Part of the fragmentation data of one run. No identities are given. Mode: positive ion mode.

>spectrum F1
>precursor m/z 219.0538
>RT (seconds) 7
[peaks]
'98.9717': 100 / '159.0255': 41 / '158.9891': 20 / '54.9856': 6 / '203.1342': 3
'71.9509': 3

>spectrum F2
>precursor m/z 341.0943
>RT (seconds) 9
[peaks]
'341.0940': 100 / '296.9522': 4 / '88.1127': 4 / '280.9644': 3 / '152.0630': 3
'240.1351': 3 / '210.8767': 3 / '154.9323': 3 / '59.0621': 3 / '220.9582': 3
'165.0737': 3 / '240.1705': 2 / '322.9839': 2 / '282.1616': 2 / '324.1576': 2
'296.8748': 2 / '254.1562': 2 / '226.1600': 2

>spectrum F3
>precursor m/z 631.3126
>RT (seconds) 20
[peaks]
'631.3193': 100 / '217.1086': 35 / '155.0703': 22 / '433.2083': 18 / '173.0811': 16
'389.1838': 15 / '261.1328': 9 / '596.2447': 9 / '605.2745': 7 / '477.2231': 7
'371.1703': 7 / '111.0415': 6 / '268.1042': 6 / '613.2952': 4 / '595.3267': 4
'583.2539': 4 / '571.3559': 4 / '316.1476': 4

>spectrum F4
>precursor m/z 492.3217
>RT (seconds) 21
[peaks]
'246.1095': 100 / '363.1654': 70 / '419.2408': 58 / '475.3088': 48 / '354.8730': 43
'410.1188': 38 / '475.2920': 36 / '186.9948': 31 / '328.1153': 31 / '327.0705': 31
'409.9635': 30 / '307.1097': 30 / '251.0480': 29 / '336.8565': 24 / '270.0029': 24
'269.0031': 23 / '350.0890': 23 / '235.1173': 20

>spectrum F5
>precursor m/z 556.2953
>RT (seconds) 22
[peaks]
'556.2885': 100 / '433.2057': 31 / '371.2291': 19 / '539.2674': 19 / '554.4689': 9
'539.2825': 9 / '268.9964': 9 / '217.1101': 8 / '155.0732': 8 / '133.0866': 7
'458.0874': 7 / '186.9946': 7 / '496.0871': 6 / '177.1075': 6 / '261.1465': 4
'539.4036': 4 / '173.0807': 4 / '396.0936': 4

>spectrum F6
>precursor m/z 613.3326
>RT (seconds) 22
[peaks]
'613.3311': 100 / '284.9714': 26 / '530.9751': 23 / '448.9756': 21 / '202.9671': 19
'553.1055': 10 / '366.9829': 10 / '367.0724': 10 / '448.9951': 8 / '531.0767': 7
'531.0273': 6 / '268.9973': 5 / '186.9944': 5 / '203.0631': 4 / '455.1847': 4
'298.9991': 3 / '285.0698': 2 / '531.0052': 2

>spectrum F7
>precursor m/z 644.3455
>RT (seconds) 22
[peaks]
'212.1193': 100 / '459.2715': 14 / '420.1410': 5 / '599.1652': 4 / '562.3401': 4
'546.1913': 4 / '133.0848': 4

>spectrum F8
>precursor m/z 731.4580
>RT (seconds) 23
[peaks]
'714.2841': 100 / '714.3100': 83 / '731.4567': 44 / '671.1717': 32 / '567.2054': 20
'133.0829': 14 / '261.1293': 13 / '582.2198': 10

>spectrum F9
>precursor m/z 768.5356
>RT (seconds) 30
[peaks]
'376.2595': 100 / '393.2866': 61 / '768.5383': 20 / '751.5107': 12

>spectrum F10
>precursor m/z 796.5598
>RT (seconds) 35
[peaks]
'409.1633': 100 / '410.1656': 95 / '421.3167': 76 / '376.2586': 30 / '796.5571': 9

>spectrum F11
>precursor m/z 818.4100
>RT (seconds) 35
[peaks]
'415.2103': 100 / '818.4139': 45 / '432.2377': 43 / '387.1808': 24 / '404.2057': 14
'119.0865': 9 / '281.1397': 5

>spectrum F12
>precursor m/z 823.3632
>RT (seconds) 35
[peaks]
'437.1943': 100 / '409.1618': 32 / '823.3629': 31

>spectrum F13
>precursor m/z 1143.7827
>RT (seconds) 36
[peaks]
'393.2873': 100 / '768.5375': 94 / '376.2601': 71 / '1143.7877': 31 / '751.5096': 29

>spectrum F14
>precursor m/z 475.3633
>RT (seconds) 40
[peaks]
'475.3642': 100 / '376.2602': 64 / '100.1139': 5 / '416.2136': 3 / '302.1842': 2
'59.0638': 2

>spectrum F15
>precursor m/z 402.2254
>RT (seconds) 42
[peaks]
'88.1128': 100 / '402.2285': 78 / '385.2492': 9 / '342.2203': 8 / '305.2696': 8
'257.0081': 7 / '367.2877': 5 / '88.0797': 5 / '265.1219': 4 / '319.1385': 3
'385.1969': 3 / '361.2047': 3

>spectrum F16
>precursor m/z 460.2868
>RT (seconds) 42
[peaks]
'415.2103': 100 / '119.0855': 61 / '135.0801': 15 / '281.1381': 10

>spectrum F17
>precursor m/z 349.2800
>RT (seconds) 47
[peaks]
'349.2828': 100 / '276.1969': 35 / '123.1171': 11 / '332.0003': 8 / '289.2160': 6
'276.2283': 4 / '174.0902': 4 / '266.2174': 4 / '84.0822': 3 / '254.8995': 2
'95.0883': 2 / '210.1648': 2 / '88.1182': 2

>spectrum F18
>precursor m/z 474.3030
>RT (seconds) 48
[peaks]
'474.3001': 100 / '457.2827': 82 / '88.1125': 13 / '229.1457': 12 / '211.1349': 10
'59.0628': 6 / '439.2599': 5 / '111.0433': 5 / '129.0507': 4 / '439.2791': 4
'357.1975': 4 / '439.3546': 4 / '193.1226': 4 / '433.1275': 4 / '457.2229': 4
'135.0827': 3 / '119.0857': 3

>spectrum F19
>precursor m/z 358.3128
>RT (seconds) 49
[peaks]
'341.0941': 100 / '256.9635': 43 / '85.0299': 37 / '312.2043': 24 / '299.2241': 21
'228.0919': 7 / '167.0849': 6 / '152.0604': 5 / '88.1132': 4 / '265.0657': 4
'247.0543': 3 / '298.0043': 3 / '98.9751': 3 / '229.0427': 3

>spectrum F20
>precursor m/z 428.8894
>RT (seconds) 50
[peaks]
'428.8929': 100 / '208.9542': 49 / '318.9216': 47 / '98.9848': 30 / '88.1139': 8
'102.1285': 8 / '75.0013': 4 / '101.1155': 4 / '271.1857': 4 / '103.1266': 3
'369.1322': 3 / '318.9460': 3 / '93.0778': 2 / '133.1001': 2

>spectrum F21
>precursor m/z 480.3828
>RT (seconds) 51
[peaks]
'88.1136': 100 / '393.2570': 33 / '89.1158': 23 / '478.8225': 13 / '308.2919': 9
'420.1599': 9 / '471.8159': 6 / '445.3656': 6 / '463.3177': 5 / '463.3452': 5

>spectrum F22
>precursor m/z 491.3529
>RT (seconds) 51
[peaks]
'392.2536': 100 / '308.2004': 21 / '374.2354': 15 / '59.0639': 14 / '100.1137': 10
'374.2533': 5 / '411.2234': 5 / '207.1150': 4 / '374.2605': 4 / '310.8996': 3

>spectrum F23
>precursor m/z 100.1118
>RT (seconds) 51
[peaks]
'100.1146': 100 / '55.0573': 98 / '83.0879': 83 / '58.0676': 5

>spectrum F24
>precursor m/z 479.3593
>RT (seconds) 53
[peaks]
'479.3598': 100 / '88.1135': 19 / '392.2565': 7 / '462.3388': 3 / '444.3306': 2
'374.2434': 2 / '399.3344': 2 / '419.2013': 1 / '444.3203': 1 / '399.3042': 1
'358.9637': 1 / '477.8438': 1 / '325.1641': 1

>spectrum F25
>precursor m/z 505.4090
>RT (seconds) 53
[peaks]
'505.4092': 100 / '408.3393': 29 / '425.3637': 24 / '88.1147': 13 / '365.1451': 5
'408.3528': 4 / '445.1943': 4 / '418.3103': 4 / '105.0678': 3 / '262.9486': 3
'239.1562': 3 / '461.1465': 3 / '422.2092': 3 / '404.2353': 3 / '406.2625': 1

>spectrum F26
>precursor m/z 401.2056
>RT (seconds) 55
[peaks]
'401.2015': 100 / '88.1135': 51 / '59.0627': 35 / '341.1007': 27 / '296.9498': 21
'340.9586': 19 / '89.1131': 17 / '236.9385': 16 / '218.9359': 12 / '365.3139': 12
'280.9262': 10 / '102.1327': 8 / '383.3064': 8 / '265.2643': 7 / '238.8760': 6
'383.2885': 4 / '339.9768': 4 / '271.1504': 3

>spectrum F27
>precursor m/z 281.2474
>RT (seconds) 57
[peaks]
'98.9765': 100 / '151.0269': 81 / '150.0275': 74 / '160.9972': 68 / '239.1517': 67
'263.2329': 65 / '159.0039': 50 / '127.0836': 38 / '161.0210': 34 / '100.9742': 34
'198.1276': 28 / '198.1415': 28 / '167.0826': 26 / '222.1218': 20 / '81.0733': 18
'100.9820': 13 / '98.9859': 13 / '95.0867': 13

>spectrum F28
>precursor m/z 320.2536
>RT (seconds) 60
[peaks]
'320.2562': 100 / '303.1964': 54 / '200.9728': 16 / '271.1703': 12 / '102.1284': 11
'213.9856': 11 / '200.0509': 8 / '98.9794': 7 / '285.2329': 6 / '258.2747': 6
'88.1157': 5 / '159.0048': 5 / '237.1701': 3 / '215.9588': 3

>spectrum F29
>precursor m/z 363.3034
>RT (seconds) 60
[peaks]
'290.2100': 100 / '242.9863': 24 / '198.9739': 17 / '123.1221': 13 / '301.2951': 11
'259.0351': 10 / '98.9759': 9 / '261.9498': 8 / '214.9830': 7 / '119.0839': 7
'242.9684': 5 / '198.9958': 4 / '198.9580': 4 / '182.9795': 4 / '116.0553': 3

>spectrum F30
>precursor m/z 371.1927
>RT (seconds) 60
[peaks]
'268.2663': 100 / '59.0624': 66 / '371.1882': 57 / '311.1869': 19 / '85.0304': 14
'86.0328': 13 / '209.9059': 8 / '88.1198': 8 / '354.1928': 7 / '313.2394': 6
'312.2235': 6 / '84.0861': 5 / '129.0551': 4 / '129.0634': 4 / '119.0823': 4
'355.0765': 3 / '352.9335': 3 / '88.1083': 3

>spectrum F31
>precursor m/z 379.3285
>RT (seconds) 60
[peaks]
'379.3316': 100 / '214.9533': 36 / '306.2416': 16 / '123.1184': 10 / '258.9641': 9
'196.9429': 9 / '318.9973': 7 / '296.1670': 7 / '100.1138': 7 / '258.9497': 7
'214.9830': 6 / '240.1934': 6 / '236.1629': 6 / '337.2034': 6 / '170.1194': 5
'306.2577': 4 / '101.0731': 4 / '98.9749': 4

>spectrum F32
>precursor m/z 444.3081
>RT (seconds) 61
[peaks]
'385.2386': 100 / '217.9663': 71 / '364.3370': 46 / '427.3064': 37 / '427.2911': 31
'315.1833': 21 / '277.2094': 20 / '175.9143': 16 / '427.3446': 12 / '102.1270': 12
'399.2575': 12 / '315.1708': 11 / '102.1341': 6

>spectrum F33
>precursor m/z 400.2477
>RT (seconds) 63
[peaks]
'88.1138': 100 / '400.2493': 48 / '383.2818': 22 / '271.1562': 17 / '264.2708': 15
'252.2696': 10 / '382.2881': 10 / '300.1774': 8 / '342.2925': 6 / '88.0751': 6
'257.9587': 5 / '365.3051': 4 / '165.0937': 4 / '102.1267': 3 / '200.0848': 3

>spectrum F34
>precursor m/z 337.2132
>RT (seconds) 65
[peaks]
'337.2173': 100 / '59.0627': 63 / '216.9519': 16 / '279.0924': 15 / '276.9471': 10
'88.1162': 9 / '84.0841': 8 / '319.2000': 7 / '236.1353': 6 / '197.1622': 6
'278.1111': 5 / '319.2202': 4 / '256.9809': 3 / '195.1440': 3 / '254.1521': 2
'216.9431': 2

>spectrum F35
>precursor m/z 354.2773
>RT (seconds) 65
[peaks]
'88.1132': 100 / '337.1965': 48 / '354.2817': 39 / '272.2108': 12 / '254.1807': 11
'225.1226': 8 / '211.1304': 8 / '337.2252': 7 / '235.1300': 6 / '163.1299': 5

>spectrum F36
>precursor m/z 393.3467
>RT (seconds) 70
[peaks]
'376.2593': 100 / '393.3495': 36 / '320.2592': 6 / '292.1980': 5 / '302.1938': 4
'302.1777': 4 / '149.0210': 3

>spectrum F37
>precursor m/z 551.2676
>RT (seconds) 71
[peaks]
'551.2656': 100 / '534.2565': 23 / '430.1828': 15 / '491.2187': 15 / '59.0640': 11
'413.3180': 4 / '534.2974': 3 / '120.0918': 3

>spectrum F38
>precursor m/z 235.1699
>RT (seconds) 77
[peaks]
'235.1665': 100 / '179.1085': 21 / '157.0159': 8 / '193.0774': 8 / '57.0710': 7
'175.0318': 6 / '98.9745': 3 / '157.0540': 1

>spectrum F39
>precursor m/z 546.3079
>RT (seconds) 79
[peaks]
'529.3754': 100 / '529.1879': 34 / '291.2312': 22 / '459.2451': 15 / '343.1939': 15
'403.2396': 14 / '184.0718': 13 / '247.2017': 12 / '411.1053': 11 / '133.0847': 11
'335.2667': 9 / '209.1165': 8 / '403.2177': 7 / '487.2223': 7 / '339.2870': 6
'485.2046': 6 / '177.1136': 6 / '485.3647': 5

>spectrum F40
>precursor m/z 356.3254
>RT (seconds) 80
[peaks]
'356.3266': 100 / '227.1269': 63 / '320.2613': 36 / '59.0634': 36 / '321.2736': 26
'339.2539': 18 / '88.1109': 14 / '121.0617': 14 / '165.0854': 13 / '339.2892': 9
'133.0893': 9 / '233.1856': 9 / '240.1702': 7 / '57.0710': 7 / '321.2913': 5
'303.2604': 5 / '88.1158': 3

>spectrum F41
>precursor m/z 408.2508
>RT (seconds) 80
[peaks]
'391.2773': 100 / '149.0210': 79 / '88.1141': 70 / '172.1129': 52 / '116.0477': 23
'283.0463': 21 / '207.0273': 18 / '349.2308': 17 / '321.1567': 16 / '306.1998': 11
'225.0553': 9 / '209.0243': 9 / '195.1302': 9 / '167.0415': 8 / '240.1374': 5
'102.1291': 3

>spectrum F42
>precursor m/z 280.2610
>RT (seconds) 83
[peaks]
'98.9763': 100 / '280.2639': 83 / '149.0244': 64 / '150.0266': 59 / '202.0494': 47
'158.9963': 40 / '159.9999': 40 / '238.1572': 39 / '159.0335': 36 / '160.0360': 35
'99.9792': 24 / '201.0422': 18 / '88.1146': 16 / '220.0583': 15 / '113.0613': 13
'263.1528': 12 / '196.1116': 12 / '219.0516': 11

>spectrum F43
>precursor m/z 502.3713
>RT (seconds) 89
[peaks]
'502.3707': 100 / '485.3489': 49 / '359.2049': 15 / '291.2298': 7 / '133.0851': 6
'443.2874': 5 / '247.2104': 4 / '361.2767': 3 / '209.1189': 3 / '147.0822': 3
'405.3645': 3 / '459.2468': 3 / '335.2594': 3 / '379.2878': 2 / '89.0613': 2
'121.0623': 2 / '165.0884': 2 / '177.1129': 2

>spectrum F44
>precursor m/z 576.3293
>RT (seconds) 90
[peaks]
'576.3286': 100 / '88.1130': 31 / '518.3275': 16 / '455.1871': 14 / '516.2327': 12
'514.2112': 9 / '459.2653': 7 / '518.3595': 3 / '518.3077': 2 / '475.0070': 2
'559.3958': 1 / '59.0654': 1 / '104.1080': 1

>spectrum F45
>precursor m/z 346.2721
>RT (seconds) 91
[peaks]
'329.0069': 100 / '98.9858': 58 / '346.2728': 46 / '174.9926': 32 / '252.9972': 26
'176.9902': 14 / '250.9978': 9 / '329.0875': 8 / '329.2234': 6 / '328.2875': 4
'287.1600': 4 / '329.0768': 4 / '263.0925': 3

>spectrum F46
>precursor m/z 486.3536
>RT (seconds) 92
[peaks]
'486.3555': 100 / '88.1147': 14 / '443.2469': 8 / '100.1148': 7 / '339.2910': 5
'399.2549': 3 / '443.2776': 2 / '469.1790': 2 / '469.1985': 2 / '468.2623': 2
'387.1262': 2 / '235.0954': 1 / '83.0867': 1 / '314.2774': 1 / '304.0064': 1
'332.2841': 1 / '469.3961': 1 / '469.1515': 1

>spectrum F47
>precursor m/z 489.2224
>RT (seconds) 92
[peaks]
'489.2213': 100 / '472.3291': 25 / '105.0697': 16 / '429.2441': 12 / '309.3142': 10
'428.2344': 8 / '332.8445': 7 / '59.0625': 6

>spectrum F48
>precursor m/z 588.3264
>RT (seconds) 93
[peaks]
'588.3250': 100 / '489.2198': 10 / '528.2509': 9 / '100.1131': 8 / '484.1754': 7
'543.4034': 5 / '444.2796': 5 / '367.1801': 4 / '431.1866': 4 / '489.2426': 4
'104.1021': 4 / '526.2172': 4 / '105.0712': 3 / '367.2065': 3 / '528.1957': 3
'503.3491': 2 / '500.2601': 2 / '431.1759': 2

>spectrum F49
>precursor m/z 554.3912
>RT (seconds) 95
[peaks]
'496.3397': 100 / '184.0730': 13 / '554.3928': 13 / '478.3281': 7

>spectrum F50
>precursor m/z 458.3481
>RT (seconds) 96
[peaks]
'400.3420': 100 / '458.3524': 90 / '441.3262': 57 / '361.3309': 33 / '315.1777': 29
'378.3537': 9 / '291.2311': 6 / '193.1248': 5 / '165.0898': 5 / '89.0570': 4
'85.0266': 3 / '132.1409': 3

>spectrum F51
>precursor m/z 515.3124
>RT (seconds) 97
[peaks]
'515.3146': 100 / '478.3274': 13 / '485.7785': 4 / '463.7573': 4 / '104.1050': 4
'369.2085': 4 / '368.1922': 4 / '162.9420': 4 / '494.6518': 3 / '431.1878': 3
'203.0495': 2 / '478.3736': 1

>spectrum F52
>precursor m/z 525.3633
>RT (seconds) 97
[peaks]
'525.3600': 100 / '184.0781': 16 / '185.0732': 15 / '507.3430': 13 / '186.0762': 13
'339.2939': 9 / '340.3057': 6 / '187.0777': 6 / '420.2601': 4 / '340.2836': 4
'480.2987': 3 / '184.0673': 2 / '104.1080': 1 / '127.0060': 1

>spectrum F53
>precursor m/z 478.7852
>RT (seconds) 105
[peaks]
'88.1135': 100 / '339.2910': 54 / '418.9391': 23 / '434.2615': 15 / '390.1979': 11
'434.2329': 8 / '419.2615': 8 / '102.1300': 7 / '361.2265': 7 / '100.1163': 4

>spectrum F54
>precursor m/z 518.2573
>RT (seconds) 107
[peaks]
'459.2513': 100 / '457.2034': 97 / '518.2587': 68 / '104.1086': 8 / '313.2797': 8
'192.9608': 7 / '136.9318': 6 / '321.2095': 6 / '401.1882': 5 / '475.2304': 4
'401.1722': 4

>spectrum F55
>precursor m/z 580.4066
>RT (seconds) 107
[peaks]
'522.3553': 100 / '580.4062': 13 / '184.0731': 13 / '504.3434': 6 / '457.2041': 3

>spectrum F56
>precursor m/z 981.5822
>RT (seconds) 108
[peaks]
'502.2881': 100 / '981.5814': 89 / '459.2468': 13 / '441.2309': 3 / '441.2447': 3

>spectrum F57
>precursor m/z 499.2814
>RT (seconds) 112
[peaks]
'499.2831': 100 / '457.2024': 33 / '373.9692': 10 / '475.2109': 7 / '321.2090': 6
'319.1923': 6 / '339.2937': 5 / '477.7674': 3 / '59.0650': 3 / '101.1101': 3
'136.9309': 2 / '458.2104': 2 / '379.0872': 2 / '88.1166': 1 / '497.6843': 1
'118.9241': 1 / '475.2274': 1 / '62.0601': 1

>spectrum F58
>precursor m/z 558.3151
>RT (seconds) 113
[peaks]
'417.3002': 100 / '558.3199': 92 / '497.1952': 7 / '243.9689': 5 / '475.0186': 4
'358.3082': 4 / '498.2276': 4 / '462.9921': 3

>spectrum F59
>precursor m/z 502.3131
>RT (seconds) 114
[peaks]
'459.2470': 100 / '441.2397': 21 / '443.2529': 20 / '339.2897': 15 / '379.2861': 3

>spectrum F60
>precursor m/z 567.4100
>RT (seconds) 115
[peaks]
'567.4181': 100 / '480.3241': 93 / '482.2542': 29 / '480.2922': 16 / '339.3017': 12
'480.3627': 9 / '88.1161': 8 / '423.3558': 8 / '368.2852': 7 / '462.3180': 6
'507.2046': 5 / '339.2763': 5 / '462.3395': 4 / '509.3127': 3 / '506.3546': 3
'462.2999': 3 / '184.0723': 3 / '534.2446': 3

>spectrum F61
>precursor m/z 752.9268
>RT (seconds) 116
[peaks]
'752.9276': 100 / '590.1476': 63 / '485.2725': 34 / '611.2325': 26 / '522.3367': 24
'691.3997': 14 / '522.3641': 12

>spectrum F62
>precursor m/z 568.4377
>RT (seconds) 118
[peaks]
'510.3560': 100 / '184.0737': 13 / '492.3445': 7

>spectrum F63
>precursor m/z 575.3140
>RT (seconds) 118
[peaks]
'575.3087': 100 / '532.3420': 8 / '477.2445': 8 / '473.2565': 7 / '533.3258': 7
'411.1761': 4 / '515.0414': 4 / '515.2272': 4 / '474.1992': 4 / '59.0619': 3
'217.1187': 3 / '517.2908': 3 / '515.2800': 3 / '514.1529': 3 / '515.3261': 2
'59.0716': 1 / '515.2137': 1

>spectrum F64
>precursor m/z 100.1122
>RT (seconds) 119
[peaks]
'55.0579': 100 / '100.1147': 82 / '83.0875': 76 / '53.0407': 3

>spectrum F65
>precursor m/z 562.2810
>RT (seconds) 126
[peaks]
'502.2594': 100 / '441.2060': 92 / '562.2856': 32 / '161.9618': 4

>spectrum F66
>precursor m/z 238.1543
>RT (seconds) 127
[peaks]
'84.0820': 100 / '112.0551': 97 / '221.1094': 61 / '137.0355': 48 / '126.0651': 46
'221.1650': 45 / '196.1482': 43 / '136.0876': 36 / '221.1545': 30 / '196.0938': 28
'193.1560': 28 / '152.1136': 25 / '88.1128': 24 / '154.0963': 19

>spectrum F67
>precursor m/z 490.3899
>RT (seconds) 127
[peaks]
'490.3854': 100 / '100.1128': 27 / '310.1710': 11 / '455.3325': 10 / '429.2352': 10
'88.1143': 7 / '370.1945': 6 / '249.8801': 5 / '149.0248': 4 / '83.0881': 4
'370.2353': 2

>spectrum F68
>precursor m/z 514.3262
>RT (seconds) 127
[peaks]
'514.3233': 100 / '455.3047': 24 / '454.1774': 8 / '425.2509': 8 / '72.0804': 7
'296.2004': 2 / '454.1970': 2 / '411.2720': 2 / '72.0962': 1 / '104.1043': 1

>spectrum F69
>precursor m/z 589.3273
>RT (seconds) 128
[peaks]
'589.3237': 100 / '59.0634': 12 / '459.3524': 3 / '442.3192': 3 / '185.0858': 2
'262.0516': 1 / '104.1093': 1

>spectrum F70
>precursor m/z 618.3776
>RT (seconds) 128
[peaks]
'618.3831': 100 / '88.1133': 10 / '558.4371': 9 / '583.3237': 5 / '502.2501': 3
'411.0430': 3 / '88.0787': 2 / '558.4559': 2

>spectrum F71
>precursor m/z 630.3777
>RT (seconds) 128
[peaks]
'630.3731': 100 / '502.2667': 44 / '531.2719': 37 / '332.1089': 22 / '620.1806': 14
'502.7563': 12 / '302.3080': 8 / '119.0869': 6 / '504.9741': 5 / '100.1160': 4
'133.0643': 3 / '297.8935': 2

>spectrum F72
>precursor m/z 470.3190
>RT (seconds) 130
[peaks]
'470.3206': 100 / '427.2801': 78 / '409.2708': 20 / '161.0209': 11 / '347.3158': 7
'329.3005': 4 / '452.3073': 3 / '104.9913': 3

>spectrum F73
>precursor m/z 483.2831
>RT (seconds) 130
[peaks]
'483.2874': 100 / '459.2214': 31 / '441.2111': 16 / '310.3120': 12 / '464.3098': 7
'346.9543': 7 / '136.9302': 6 / '466.3903': 6 / '292.2960': 6 / '240.2322': 3
'441.1759': 3 / '290.9374': 3 / '424.2755': 2 / '342.3011': 2 / '118.9242': 2
'292.3083': 2 / '428.2312': 2 / '342.2923': 1

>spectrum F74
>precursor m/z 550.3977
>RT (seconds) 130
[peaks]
'492.3413': 100 / '550.4020': 39 / '533.2660': 15 / '533.2870': 11 / '221.0922': 5
'72.0865': 4 / '491.2405': 4 / '119.0881': 3

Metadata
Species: Mus musculus
Material: sciatic nerve
Genotype: db/m
Enos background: +/+
Health: control
Title: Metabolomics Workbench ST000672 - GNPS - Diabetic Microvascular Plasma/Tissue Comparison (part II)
